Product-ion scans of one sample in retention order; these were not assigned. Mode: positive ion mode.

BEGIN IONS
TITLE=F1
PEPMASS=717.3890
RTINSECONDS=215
70.0326 62
169.1130 198
189.0662 81
197.1102 60
245.0983 999
246.1034 128
292.1167 70
296.1865 83
310.1287 158
342.1719 162
381.2050 281
409.2013 485
410.2037 141
455.2614 171
480.2757 119
508.2720 418
509.2747 125
555.3284 65
583.3237 424
584.3254 166
607.3401 136
682.3939 62
END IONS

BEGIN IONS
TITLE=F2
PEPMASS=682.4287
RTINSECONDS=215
70.0324 250
86.0665 534
150.9858 154
169.1118 239
183.1297 432
185.1449 754
197.1091 170
211.1258 441
213.1418 337
229.1386 242
231.1539 999
324.2185 165
360.1824 347
404.7194 272
441.3041 407
461.2672 211
461.7729 167
510.7978 541
511.2989 263
553.3436 157
567.3417 209
567.8418 171
END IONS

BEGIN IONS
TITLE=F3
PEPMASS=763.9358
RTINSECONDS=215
70.0313 56
86.0664 79
183.1298 288
195.0921 45
211.1280 309
263.1253 261
264.1311 50
360.1829 999
361.1887 206
382.1643 43
421.2743 46
478.2610 46
527.7953 82
622.0269 51
659.3707 50
659.8675 41
707.3926 484
707.8935 386
708.3926 215
708.8934 93
761.3718 40
763.9318 181
END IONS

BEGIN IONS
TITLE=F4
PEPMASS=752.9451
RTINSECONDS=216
70.0322 25
126.0293 17
169.1126 18
183.1276 17
195.0946 36
211.1260 43
263.1252 401
264.1293 64
296.1880 18
308.1866 26
360.1832 999
361.1866 238
362.1891 37
409.2393 19
459.2552 33
523.8113 17
537.3035 27
620.3404 20
638.3536 42
650.3848 16
733.4235 17
751.4365 57
END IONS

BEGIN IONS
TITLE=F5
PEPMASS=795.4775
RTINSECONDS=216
86.0663 652
181.0778 248
183.1301 499
199.0903 374
209.0735 259
211.1262 497
231.1556 999
280.1535 762
308.1501 406
324.2177 281
326.1617 512
393.2416 476
421.2373 293
439.2506 388
441.3014 883
478.2636 411
496.2745 376
566.3157 315
566.8214 321
680.3954 314
680.8952 404
795.4798 739
END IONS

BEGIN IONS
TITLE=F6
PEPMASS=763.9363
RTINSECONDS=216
70.0323 87
86.0658 82
126.0312 42
183.1299 252
184.1334 36
211.1267 251
263.1250 274
264.1293 65
308.1859 58
360.1829 999
361.1872 333
362.1894 37
382.1651 85
459.2559 36
527.7927 40
622.0362 60
658.8623 66
707.3925 598
707.8931 450
708.3951 183
708.8997 69
763.9322 130
END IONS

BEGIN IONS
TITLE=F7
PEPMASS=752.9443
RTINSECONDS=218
70.0323 23
126.0289 26
167.0969 16
169.1140 18
183.1299 18
195.0926 24
197.1082 26
211.1264 30
263.1248 363
264.1290 68
308.1873 33
360.1831 999
361.1856 250
362.1902 28
409.2368 17
459.2576 22
537.3009 20
620.3378 17
638.3540 33
650.3847 13
733.4296 14
751.4345 52
END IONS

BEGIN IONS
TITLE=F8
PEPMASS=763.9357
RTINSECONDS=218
70.0320 89
120.0530 39
126.0298 41
155.0585 44
183.1297 214
195.0906 43
211.1263 308
263.1238 277
264.1288 46
360.1828 999
361.1878 235
382.1638 57
405.0179 51
409.2368 38
622.0255 99
659.3621 39
707.3948 496
707.8917 439
708.3901 160
708.8948 39
761.8806 60
763.9341 180
END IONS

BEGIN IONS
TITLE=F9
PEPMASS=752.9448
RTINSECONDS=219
70.0320 30
126.0292 16
183.1307 28
189.0671 19
195.0932 37
197.1108 31
211.1263 34
263.1257 375
264.1270 47
296.1854 18
308.1880 23
360.1827 999
361.1865 224
362.1881 30
395.2580 19
409.2390 33
459.2560 36
620.3427 16
638.3488 43
639.3504 22
650.3859 18
751.4378 45
END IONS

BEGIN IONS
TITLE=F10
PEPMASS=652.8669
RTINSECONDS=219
70.0318 171
101.0426 139
116.0440 449
169.1123 653
197.1078 225
226.1011 302
227.0867 320
310.1294 508
342.1728 547
381.2057 653
395.2594 141
409.2030 999
410.2025 203
427.2636 237
455.2620 408
456.2654 170
508.2742 577
509.2800 291
555.3276 143
583.3212 629
584.3221 345
607.3464 171
END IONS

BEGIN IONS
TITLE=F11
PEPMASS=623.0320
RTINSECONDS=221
125.9662 52
269.9237 62
287.9353 47
289.9315 82
290.9155 51
291.9264 48
329.9483 52
331.9440 160
351.9506 108
353.9478 58
373.9566 59
393.9643 266
413.9714 158
415.9664 145
455.9831 234
457.9782 72
475.9900 256
477.9851 393
540.0039 990
541.0066 104
558.0149 367
623.0316 999
END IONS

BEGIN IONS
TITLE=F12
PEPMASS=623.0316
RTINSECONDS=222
269.9238 68
287.9360 52
289.9310 95
290.9166 47
291.9263 44
329.9478 47
331.9435 153
351.9512 115
353.9466 52
373.9569 45
393.9636 244
395.9592 46
413.9709 170
415.9674 136
455.9828 220
457.9777 73
475.9897 256
477.9851 417
540.0038 999
541.0060 112
558.0146 328
623.0316 991
END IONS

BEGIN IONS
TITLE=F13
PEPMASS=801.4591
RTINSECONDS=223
70.0326 98
169.1127 818
183.1292 285
197.1104 203
211.1277 274
310.1997 118
338.1244 543
339.1252 88
342.2278 700
343.2346 198
367.2238 91
409.2032 456
410.2010 128
437.1972 999
438.2013 227
461.2672 80
522.2982 92
550.2849 347
551.2856 84
607.3025 107
711.3917 81
799.4860 112
END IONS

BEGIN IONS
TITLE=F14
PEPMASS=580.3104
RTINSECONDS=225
70.0322 309
72.0489 140
86.0662 636
118.0602 279
167.0602 252
169.1126 999
183.1300 137
195.0584 228
197.1098 157
213.0703 162
231.1544 424
241.0667 160
338.1247 191
358.1913 133
424.2076 430
424.8773 155
499.2397 137
500.2803 188
END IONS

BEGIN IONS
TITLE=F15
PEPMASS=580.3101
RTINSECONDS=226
70.0325 543
84.0136 199
86.0659 845
118.0594 369
167.0622 244
169.1124 999
170.1144 139
195.0587 240
197.1098 292
213.0687 169
231.1535 416
241.0673 179
338.1263 230
424.2066 373
424.8750 146
500.2800 200
END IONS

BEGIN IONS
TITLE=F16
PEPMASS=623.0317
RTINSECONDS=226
269.9230 53
287.9355 46
289.9302 92
290.9147 48
291.9259 41
329.9485 48
331.9440 121
351.9507 91
353.9472 44
373.9565 43
393.9634 221
395.9594 42
413.9704 164
415.9668 140
455.9815 211
457.9788 63
475.9904 232
477.9854 379
540.0033 997
541.0062 96
558.0153 339
623.0316 999
END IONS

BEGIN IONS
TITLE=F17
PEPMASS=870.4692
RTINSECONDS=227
86.0659 25
155.0544 22
189.0679 22
593.3038 27
741.3931 33
749.9279 37
780.4075 21
797.4225 26
820.4354 22
820.9349 33
853.9760 66
854.4645 22
860.9669 46
861.4617 81
861.9619 60
862.4546 35
862.9711 179
863.4733 63
863.9713 35
864.4783 28
864.9695 30
870.4721 999
END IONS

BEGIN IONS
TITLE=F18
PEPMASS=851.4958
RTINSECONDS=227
70.0320 104
86.0660 255
169.1125 643
183.1296 314
197.1095 138
211.1271 396
231.1545 679
324.2183 234
338.1254 464
339.1284 97
409.2021 573
410.2034 118
437.1978 999
438.2010 221
441.3012 416
442.3056 118
550.2856 429
551.2880 115
607.3090 153
630.8397 107
683.3956 89
711.3975 87
END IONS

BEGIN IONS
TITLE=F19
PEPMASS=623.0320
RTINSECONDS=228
269.9227 68
287.9352 54
289.9317 81
290.9139 51
331.9437 142
333.9409 45
351.9508 108
353.9473 57
373.9561 54
393.9634 246
413.9700 164
415.9659 146
455.9829 205
457.9783 73
475.9894 248
477.9854 407
478.9852 42
540.0040 999
541.0060 101
558.0149 319
559.0149 41
623.0320 991
END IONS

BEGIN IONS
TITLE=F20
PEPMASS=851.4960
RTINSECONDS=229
86.0656 165
169.1113 640
183.1280 331
197.1117 93
211.1266 279
231.1550 532
232.1572 99
324.2159 215
338.1247 359
339.1270 76
409.2005 613
410.2088 153
437.1986 999
438.1990 239
441.3008 481
522.2861 113
550.2861 433
551.2920 91
607.3102 209
615.8694 86
711.3910 97
730.9558 79
END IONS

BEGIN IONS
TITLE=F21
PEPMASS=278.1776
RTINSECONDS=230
91.0244 499
105.0419 603
115.0274 148
117.0433 663
129.0446 240
141.0461 97
155.0630 406
178.0575 323
179.0649 379
190.0589 70
191.0662 999
192.0721 260
193.0817 164
203.0674 369
204.0748 356
205.0828 570
217.0841 137
218.0920 710
219.0957 108
233.1164 610
234.1198 97
278.1767 252
END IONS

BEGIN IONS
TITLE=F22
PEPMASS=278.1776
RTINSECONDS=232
91.0246 474
105.0418 558
115.0277 141
117.0435 655
129.0450 234
141.0458 85
155.0631 368
178.0576 301
179.0651 352
191.0663 999
192.0721 256
193.0817 156
203.0677 351
204.0748 320
205.0829 542
206.0858 68
217.0845 133
218.0919 688
219.0952 92
233.1164 598
234.1196 77
278.1765 233
END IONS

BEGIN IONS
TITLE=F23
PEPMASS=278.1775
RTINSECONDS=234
91.0244 458
105.0417 572
115.0275 172
117.0435 727
129.0444 233
141.0464 74
155.0632 418
178.0577 254
179.0648 326
190.0582 70
191.0666 999
192.0720 223
193.0818 176
203.0677 360
204.0746 371
205.0831 526
206.0869 82
217.0842 101
218.0924 686
233.1165 601
234.1197 81
278.1765 221
END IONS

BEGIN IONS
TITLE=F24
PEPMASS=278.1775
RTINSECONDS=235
91.0241 562
92.0289 84
105.0422 558
115.0268 185
117.0428 756
129.0450 269
155.0632 414
178.0580 323
179.0645 334
191.0665 999
192.0708 193
193.0822 151
203.0675 427
204.0744 338
205.0828 601
217.0824 131
218.0918 662
219.0946 128
231.1006 83
233.1165 667
234.1209 98
278.1777 282
END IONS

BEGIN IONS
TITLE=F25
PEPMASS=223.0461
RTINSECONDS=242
73.0148 58
130.9769 41
132.9879 37
149.0217 32
151.0030 46
162.9490 52
164.9642 36
169.0126 107
176.9630 28
178.9461 33
190.9821 854
191.9813 98
192.9824 33
194.9770 27
195.9848 23
198.9757 23
207.0141 695
208.0146 90
208.9942 999
209.9932 104
210.9925 112
214.9695 43
END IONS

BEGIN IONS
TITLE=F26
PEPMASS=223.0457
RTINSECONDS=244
73.0155 49
112.9650 29
118.9713 33
130.9713 28
132.9886 61
148.9895 30
151.0022 59
164.9648 27
169.0145 83
178.9397 30
180.9609 38
189.0039 36
190.9818 515
191.9825 75
192.9794 42
196.9584 60
207.0148 536
208.0145 136
208.9940 999
209.9933 109
210.9923 70
214.9670 45
END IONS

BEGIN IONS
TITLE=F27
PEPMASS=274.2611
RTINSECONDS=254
88.0449 101
98.9471 27
102.0631 64
106.0585 106
130.9768 19
131.0559 19
155.0651 25
191.0659 20
205.0832 28
212.2175 23
218.0928 17
230.2331 26
256.2497 246
257.2491 22
274.2615 999
END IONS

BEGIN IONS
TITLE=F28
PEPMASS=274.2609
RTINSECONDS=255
70.0326 56
88.0455 130
102.0619 45
106.0586 75
155.0645 22
203.0674 17
212.2252 18
230.2307 63
256.2497 228
274.2608 999
END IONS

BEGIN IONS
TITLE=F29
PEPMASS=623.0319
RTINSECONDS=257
269.9225 55
287.9362 46
289.9319 86
290.9148 47
291.9283 46
311.9363 43
331.9442 130
351.9513 94
353.9463 57
373.9561 55
393.9637 243
395.9603 49
413.9705 151
415.9664 134
455.9828 186
457.9781 68
475.9896 232
477.9857 380
540.0035 968
541.0065 112
558.0146 341
623.0314 999
END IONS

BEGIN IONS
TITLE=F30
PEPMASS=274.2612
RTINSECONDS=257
70.0317 47
88.0452 102
102.0653 69
106.0575 78
117.0441 43
130.9769 69
230.2292 52
235.1523 37
256.2503 143
274.2611 999
END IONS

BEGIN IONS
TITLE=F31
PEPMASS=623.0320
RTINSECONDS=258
269.9242 54
289.9308 87
290.9148 53
291.9267 60
311.9373 49
329.9492 49
331.9443 143
351.9507 106
353.9473 60
373.9563 50
393.9643 276
413.9707 171
415.9668 178
455.9828 210
457.9799 71
475.9898 263
477.9861 411
478.9825 49
540.0040 999
541.0068 95
558.0154 357
623.0318 986
END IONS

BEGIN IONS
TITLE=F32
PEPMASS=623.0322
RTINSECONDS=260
269.9239 61
287.9355 50
289.9312 90
290.9155 50
291.9265 62
331.9445 141
351.9514 102
353.9481 60
373.9568 54
393.9635 271
395.9603 52
413.9709 159
415.9666 152
455.9827 226
457.9796 76
475.9899 253
477.9857 389
478.9868 50
540.0040 999
541.0068 97
558.0153 349
623.0313 902
END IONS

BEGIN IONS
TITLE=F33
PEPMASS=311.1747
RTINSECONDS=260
81.0387 24
83.0167 29
93.0404 24
109.0009 26
111.0157 105
111.0529 35
125.0331 26
130.9739 24
135.0152 30
148.9902 25
153.0323 262
163.0894 43
164.0250 23
181.1031 129
191.0894 141
193.0694 23
209.0999 999
210.1048 51
237.0958 125
238.1026 29
END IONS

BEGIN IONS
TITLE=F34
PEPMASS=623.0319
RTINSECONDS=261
125.9656 58
269.9231 57
287.9361 48
289.9316 93
291.9263 51
329.9495 50
331.9439 135
333.9389 52
351.9508 108
353.9455 55
393.9637 269
395.9611 53
413.9708 156
415.9662 149
455.9828 234
457.9797 65
475.9884 256
477.9855 393
540.0037 999
541.0062 100
558.0150 337
623.0316 987
END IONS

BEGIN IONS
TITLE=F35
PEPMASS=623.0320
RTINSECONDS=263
125.9659 50
269.9235 51
287.9355 49
289.9312 81
290.9144 52
291.9266 48
331.9442 145
333.9399 46
351.9504 92
353.9464 54
373.9559 52
393.9629 258
413.9712 161
415.9660 146
455.9826 201
457.9790 70
475.9905 240
477.9858 396
540.0043 999
541.0059 113
558.0147 334
623.0314 982
END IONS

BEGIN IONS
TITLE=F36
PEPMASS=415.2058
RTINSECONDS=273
84.9988 12
91.0240 35
103.0270 16
105.0413 11
107.0573 104
108.0614 17
117.0443 20
119.0592 999
120.0631 119
133.0404 50
135.0567 91
136.0582 16
END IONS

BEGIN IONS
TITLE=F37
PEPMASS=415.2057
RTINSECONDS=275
79.0225 27
91.0227 75
105.0408 19
107.0577 110
112.9642 18
119.0592 999
120.0628 149
130.9768 20
135.0559 107
148.9886 30
207.0554 30
END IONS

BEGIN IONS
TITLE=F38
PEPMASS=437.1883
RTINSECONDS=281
130.9760 79
191.0097 36
303.1087 122
437.1874 999
END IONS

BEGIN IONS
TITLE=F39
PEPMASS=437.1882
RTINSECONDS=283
112.0017 27
130.9772 27
303.1111 171
437.1888 999
END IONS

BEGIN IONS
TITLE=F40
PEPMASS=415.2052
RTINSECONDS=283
91.0244 72
107.0577 59
117.0425 36
119.0589 999
120.0635 130
130.9748 66
133.0398 101
135.0550 177
136.0600 44
148.9926 48
207.0553 39
209.0588 36
END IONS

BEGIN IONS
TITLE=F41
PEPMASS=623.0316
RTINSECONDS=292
269.9227 60
287.9361 55
289.9313 92
290.9153 64
291.9272 48
311.9373 53
331.9441 171
351.9507 112
353.9462 61
373.9568 52
393.9642 279
395.9590 49
413.9712 167
415.9658 165
455.9825 233
457.9800 71
475.9896 292
477.9850 434
540.0035 999
541.0078 107
558.0142 371
623.0314 957
END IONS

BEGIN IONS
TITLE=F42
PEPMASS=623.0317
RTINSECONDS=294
269.9240 59
289.9309 65
290.9159 58
329.9482 43
331.9438 134
333.9403 43
351.9509 90
353.9472 48
373.9567 46
393.9635 238
395.9607 43
413.9712 167
415.9669 122
455.9831 202
457.9804 73
475.9903 236
477.9850 377
478.9849 42
540.0042 999
541.0053 94
558.0162 311
623.0324 945
END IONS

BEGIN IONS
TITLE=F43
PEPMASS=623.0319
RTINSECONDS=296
125.9661 47
269.9236 52
287.9359 45
289.9310 87
290.9153 42
329.9457 54
331.9435 132
351.9503 93
353.9477 59
373.9563 46
393.9639 250
395.9594 45
413.9697 154
415.9662 156
455.9838 192
457.9798 71
475.9891 229
477.9858 396
540.0044 999
541.0048 102
558.0151 329
623.0313 978
END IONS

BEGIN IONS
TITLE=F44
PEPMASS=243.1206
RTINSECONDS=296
98.0310 111
98.9461 999
116.9591 138
120.0550 212
124.0614 114
134.9735 222
153.0406 51
154.0508 198
243.1197 106
END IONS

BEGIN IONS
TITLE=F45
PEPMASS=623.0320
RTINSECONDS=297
125.9663 46
269.9236 64
287.9363 55
289.9308 81
290.9160 46
291.9279 45
329.9461 46
331.9445 141
333.9392 50
351.9512 111
373.9573 46
393.9638 256
413.9710 169
415.9658 136
455.9834 209
457.9791 55
475.9891 238
477.9844 385
540.0042 999
541.0049 102
558.0146 346
623.0317 984
END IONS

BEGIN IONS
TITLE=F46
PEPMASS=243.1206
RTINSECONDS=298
70.0345 55
98.0306 125
98.9465 999
99.9537 52
103.0263 102
116.9595 294
120.0551 224
134.9707 163
152.9862 94
153.0445 50
154.0506 90
172.0898 124
175.0102 61
END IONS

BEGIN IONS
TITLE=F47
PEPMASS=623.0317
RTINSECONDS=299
269.9233 53
287.9360 61
289.9317 91
290.9145 68
291.9270 54
329.9484 54
331.9439 134
351.9508 114
353.9463 62
393.9639 258
395.9598 57
413.9706 171
415.9669 160
455.9816 230
457.9799 75
475.9893 278
477.9855 401
478.9819 54
540.0035 999
541.0068 106
558.0145 344
623.0306 995
END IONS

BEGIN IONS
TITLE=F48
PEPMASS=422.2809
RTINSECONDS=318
130.9779 999
148.9905 477
167.0001 307
362.2569 986
363.2630 302
420.1859 143
422.2847 530
END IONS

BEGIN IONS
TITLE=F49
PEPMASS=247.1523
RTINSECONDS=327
83.0287 62
98.0316 71
103.0252 62
107.0343 46
120.0551 227
124.0611 999
125.0634 61
130.9775 48
148.0630 156
154.0494 46
165.0931 51
245.1149 46
END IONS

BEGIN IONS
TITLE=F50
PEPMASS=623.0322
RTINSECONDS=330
125.9659 54
269.9248 56
287.9355 49
289.9317 84
290.9151 54
291.9249 43
329.9469 48
331.9442 142
351.9508 94
353.9456 56
373.9554 58
393.9628 256
413.9706 188
415.9666 155
455.9826 256
457.9796 65
475.9895 241
477.9851 404
540.0043 999
541.0068 114
558.0150 323
623.0314 900
END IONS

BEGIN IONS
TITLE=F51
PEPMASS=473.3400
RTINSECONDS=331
104.9656 34
251.0324 77
307.0959 107
363.1602 66
473.3388 999
END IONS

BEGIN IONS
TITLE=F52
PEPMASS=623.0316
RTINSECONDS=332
269.9241 47
287.9360 46
289.9311 90
290.9152 56
329.9489 45
331.9440 143
333.9400 65
351.9503 95
353.9462 52
373.9585 49
393.9638 264
413.9713 135
415.9650 146
455.9828 212
457.9788 68
475.9907 259
477.9854 396
478.9858 47
540.0042 999
541.0075 99
558.0151 362
623.0322 926
END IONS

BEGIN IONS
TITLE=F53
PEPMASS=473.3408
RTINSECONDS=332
186.9707 43
251.0304 111
252.0347 42
307.0993 164
363.1622 62
364.1707 37
473.3414 999
END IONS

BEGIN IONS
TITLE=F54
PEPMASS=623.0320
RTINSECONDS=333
269.9243 51
287.9358 51
289.9311 83
290.9152 59
291.9264 49
331.9436 128
333.9416 50
349.9546 44
351.9506 96
353.9485 56
393.9633 263
413.9707 165
415.9662 126
455.9833 216
457.9794 57
475.9901 230
477.9850 411
478.9850 51
540.0042 999
541.0073 105
558.0145 332
623.0321 929
END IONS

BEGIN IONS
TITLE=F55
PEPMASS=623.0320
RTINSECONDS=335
125.9661 45
269.9237 53
287.9352 49
289.9312 87
290.9152 48
291.9258 52
331.9448 131
351.9503 90
353.9489 50
373.9573 56
393.9641 255
395.9586 52
413.9700 158
415.9671 148
455.9813 198
457.9775 70
475.9896 243
477.9862 404
540.0035 999
541.0071 97
558.0162 350
623.0323 966
END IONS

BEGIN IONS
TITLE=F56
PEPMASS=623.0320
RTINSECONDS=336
125.9670 54
269.9235 55
287.9351 54
289.9304 99
290.9148 53
291.9265 57
331.9438 175
333.9394 54
351.9520 113
353.9451 55
393.9630 256
413.9701 174
415.9652 138
455.9818 220
457.9784 78
475.9893 271
477.9855 425
478.9840 57
540.0034 999
541.0077 127
558.0155 332
623.0322 956
END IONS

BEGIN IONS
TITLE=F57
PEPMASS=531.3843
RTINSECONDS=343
251.0337 53
307.0984 108
308.1052 11
363.1632 151
364.1688 26
419.2251 21
531.3854 999
END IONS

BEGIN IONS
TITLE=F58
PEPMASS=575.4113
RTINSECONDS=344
305.0326 10
307.1003 19
363.1644 46
511.2040 14
519.2583 132
520.2669 36
549.2680 10
567.2781 19
572.0270 11
575.4115 999
END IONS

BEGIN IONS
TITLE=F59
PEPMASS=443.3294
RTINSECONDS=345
102.0633 23
172.9598 17
283.2546 88
284.2552 17
340.3124 134
341.3128 34
440.4048 41
443.3291 999
END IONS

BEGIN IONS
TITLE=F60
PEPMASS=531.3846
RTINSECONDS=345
104.9642 12
251.0308 35
307.0973 74
349.1741 14
363.1637 125
364.1748 11
419.2284 24
475.2913 14
531.3841 999
END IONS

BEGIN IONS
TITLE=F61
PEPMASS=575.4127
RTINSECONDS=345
307.0938 45
363.1620 47
519.2576 236
520.2642 90
567.2779 55
575.4097 999
END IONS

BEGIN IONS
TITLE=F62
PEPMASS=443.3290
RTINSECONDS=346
102.0648 17
261.1182 15
283.2509 104
284.2589 22
300.2809 15
340.3121 97
341.3143 33
440.4048 36
441.4056 20
443.3290 999
END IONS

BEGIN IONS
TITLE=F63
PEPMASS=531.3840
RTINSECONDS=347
123.0148 40
128.9276 62
251.0338 175
307.0988 444
363.1610 598
364.1662 104
419.2309 141
420.2276 43
531.3829 999
END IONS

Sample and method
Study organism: Skin microbe isolates
MS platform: impact HD
Setting: human skin isolate
Extract: SPE HLB, 100% MeOH elution
Material: culture extract of skin isolate
Medium: TSB
Project: Human Skin Microbiome Isolates
Accession: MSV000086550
